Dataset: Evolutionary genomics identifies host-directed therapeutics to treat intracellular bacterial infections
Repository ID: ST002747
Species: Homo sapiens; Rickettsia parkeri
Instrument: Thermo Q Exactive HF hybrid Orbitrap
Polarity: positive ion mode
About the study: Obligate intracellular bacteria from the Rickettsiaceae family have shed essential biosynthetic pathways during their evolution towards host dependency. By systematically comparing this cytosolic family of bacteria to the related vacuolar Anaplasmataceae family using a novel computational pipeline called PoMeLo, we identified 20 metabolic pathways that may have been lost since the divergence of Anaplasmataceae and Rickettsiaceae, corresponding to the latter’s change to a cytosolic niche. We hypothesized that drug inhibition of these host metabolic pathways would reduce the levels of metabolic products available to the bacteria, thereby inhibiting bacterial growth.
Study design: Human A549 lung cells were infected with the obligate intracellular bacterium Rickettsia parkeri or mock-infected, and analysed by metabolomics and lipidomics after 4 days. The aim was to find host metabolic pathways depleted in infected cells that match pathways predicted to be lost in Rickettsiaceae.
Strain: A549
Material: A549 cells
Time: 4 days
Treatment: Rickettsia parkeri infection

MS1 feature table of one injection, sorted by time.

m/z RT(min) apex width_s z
881.7310 9.41 1.0e6 9 -
724.6813 9.42 4.8e6 10 1
900.8021 9.42 2.7e6 20 -
1404.9902 9.43 1.2e7 7 1
934.7777 9.43 1.0e6 9 -
949.8053 9.43 1.0e6 9 -
977.8360 9.44 3.2e6 9 -
1494.0259 9.44 1.2e6 12 -
1387.9645 9.44 1.2e6 6 1
962.8171 9.44 3.4e6 9 -
1409.9426 9.44 1.5e6 7 1
750.6971 9.45 9.6e6 6 1
921.7731 9.45 2.5e6 6 -
755.6520 9.45 1.3e6 5 1
369.3515 9.45 9.0e5 7 1
1469.0208 9.46 7.2e6 17 -
978.8405 9.46 1.3e6 9 1
976.8328 9.47 4.4e6 10 -
897.6939 9.47 3.6e6 8 1
963.8212 9.47 2.4e6 9 -
821.6630 9.47 1.9e6 12 1
1473.9732 9.47 9.0e5 6 1
901.8049 9.47 1.7e6 19 -
1470.0250 9.50 6.5e6 15 -
1431.0056 9.51 8.2e6 6 1
847.6785 9.52 1.3e6 7 1
895.7468 9.53 5.1e6 12 1
1496.0404 9.53 2.0e6 17 -
901.6472 9.53 1.9e6 6 1
892.7860 9.53 1.1e6 3 1
882.1881 9.53 1.0e6 3 -
880.2224 9.53 9.3e5 4 1
523.3779 9.53 9.0e5 5 1
936.7802 9.53 7.1e6 6 1
467.3155 9.53 1.5e6 5 1
671.5030 9.53 1.2e6 5 -
237.1118 9.53 1.1e6 5 -
441.2997 9.53 9.7e5 5 -
1413.9786 9.53 9.1e5 6 1
804.7075 9.54 3.8e6 18 -
